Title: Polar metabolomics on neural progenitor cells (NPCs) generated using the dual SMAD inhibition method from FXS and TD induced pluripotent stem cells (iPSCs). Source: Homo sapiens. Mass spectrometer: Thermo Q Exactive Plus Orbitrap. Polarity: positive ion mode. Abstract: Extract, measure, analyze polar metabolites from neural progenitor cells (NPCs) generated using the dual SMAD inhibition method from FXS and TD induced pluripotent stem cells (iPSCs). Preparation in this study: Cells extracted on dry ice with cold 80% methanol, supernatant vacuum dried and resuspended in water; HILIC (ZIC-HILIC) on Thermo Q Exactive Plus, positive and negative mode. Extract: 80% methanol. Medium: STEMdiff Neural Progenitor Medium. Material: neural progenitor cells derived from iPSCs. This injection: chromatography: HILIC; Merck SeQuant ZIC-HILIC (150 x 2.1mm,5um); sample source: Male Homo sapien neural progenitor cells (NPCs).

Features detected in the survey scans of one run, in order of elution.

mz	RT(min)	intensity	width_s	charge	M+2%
209.138	4.80	5.7e4	6	-	-
167.132	4.80	5.6e4	11	-	-
758.568	4.80	4.9e4	13	-	-
144.081	4.83	6.2e5	13	1	-
86.061	4.83	4.3e5	39	-	-
147.113	4.83	2.5e5	174	-	-
148.076	4.83	2.0e5	27	-	-
167.084	4.83	1.9e5	14	-	-
276.137	4.83	1.6e5	17	-	-
250.043	4.83	1.5e5	20	-	-
121.078	4.83	1.3e5	11	-	-
328.139	4.83	1.2e5	30	-	-
209.069	4.83	1.0e5	23	-	-
116.107	4.83	9.5e4	171	-	-
174.076	4.83	9.2e4	21	-	-
105.070	4.83	8.7e4	40	-	-
269.211	4.83	8.5e4	46	-	-
93.070	4.83	8.4e4	17	-	-
522.597	4.83	7.9e4	54	-	-
212.085	4.83	7.1e4	26	-	-
80.050	4.83	6.9e4	50	-	-
165.050	4.83	6.6e4	11	-	-
350.121	4.83	5.3e4	14	-	-
186.113	4.83	5.2e4	10	-	-
153.066	4.83	5.1e4	13	-	-
421.138	4.83	5.0e4	13	-	-
214.064	4.83	4.7e4	19	-	-
397.111	4.85	1.7e5	13	-	-
242.175	4.85	1.5e5	126	-	-
261.121	4.85	1.3e5	49	-	-
226.024	4.85	1.2e5	16	-	-
244.063	4.85	1.1e5	14	-	-
338.341	4.85	6.4e4	40	-	-
204.087	4.85	6.0e4	39	-	-
120.089	4.85	6.0e4	11	-	-
132.053	4.85	5.9e4	10	-	-
302.171	4.85	4.2e4	19	-	-
269.124	4.87	7.2e4	17	-	-
205.086	4.87	6.4e4	30	-	-
133.076	4.87	5.9e4	20	-	-
153.091	4.87	5.9e4	13	-	-
404.236	4.87	4.8e4	17	-	-
168.123	4.87	3.8e4	16	-	-
276.144	4.90	2.4e5	20	-	-
280.162	4.90	8.5e4	60	-	-
290.135	4.90	7.4e4	20	-	-
172.146	4.90	4.8e4	21	-	-
382.877	4.90	4.8e4	26	-	-
329.182	4.90	4.3e4	10	-	-
208.064	4.92	8.7e4	21	-	-
105.074	4.92	7.3e4	50	-	-
174.112	4.92	4.3e4	7	-	-
189.073	4.95	3.4e5	13	-	-
316.137	4.95	1.2e5	19	-	-
190.050	4.95	6.7e4	54	-	-
448.290	4.95	5.6e4	30	-	-
185.092	4.95	4.5e4	24	-	-
127.050	4.95	4.1e4	11	-	-
89.108	4.97	3.8e5	46	-	-
141.066	4.97	1.1e5	39	-	-
122.007	4.97	4.4e4	14	-	-
89.080	4.99	5.9e5	9	-	-
88.113	4.99	3.7e5	70	-	-
159.028	4.99	1.5e5	14	-	-
330.060	4.99	5.4e4	11	-	-
200.237	4.99	5.1e4	27	-	-
127.062	4.99	3.5e4	9	-	-
139.098	5.02	2.5e5	14	-	-
88.079	5.02	9.2e4	11	-	-
70.066	5.02	6.4e4	14	-	-
126.103	5.02	6.4e4	27	-	-
234.983	5.02	3.9e4	14	-	-
271.319	5.02	3.8e4	9	-	-
186.113	5.02	3.7e4	9	-	-
168.138	5.02	3.6e4	9	-	-
144.066	5.04	2.8e5	24	-	-
120.066	5.04	2.4e5	23	-	-
144.927	5.04	1.5e5	23	-	-
339.264	5.04	1.1e5	43	-	-
253.121	5.04	6.9e4	11	-	-
141.102	5.04	5.9e4	31	-	-
165.068	5.04	3.8e4	11	-	-
277.128	5.04	3.8e4	17	-	-
162.076	5.06	5.2e5	17	-	-
128.954	5.06	5.0e5	23	-	-
95.061	5.06	4.3e5	37	-	-
215.154	5.06	4.2e5	13	1	-
407.269	5.06	2.1e5	59	-	-
149.074	5.06	2.0e5	13	-	-
268.212	5.06	1.2e5	37	-	-
206.040	5.06	9.7e4	17	-	-
243.185	5.06	8.8e4	21	-	-
201.052	5.06	8.6e4	16	-	-
241.184	5.06	7.5e4	24	-	-
123.092	5.06	7.1e4	21	-	-
185.111	5.06	6.3e4	16	-	-
182.104	5.06	5.7e4	13	-	-
233.078	5.06	5.6e4	21	-	-
158.165	5.06	5.6e4	27	-	-
256.263	5.06	5.5e4	30	-	-
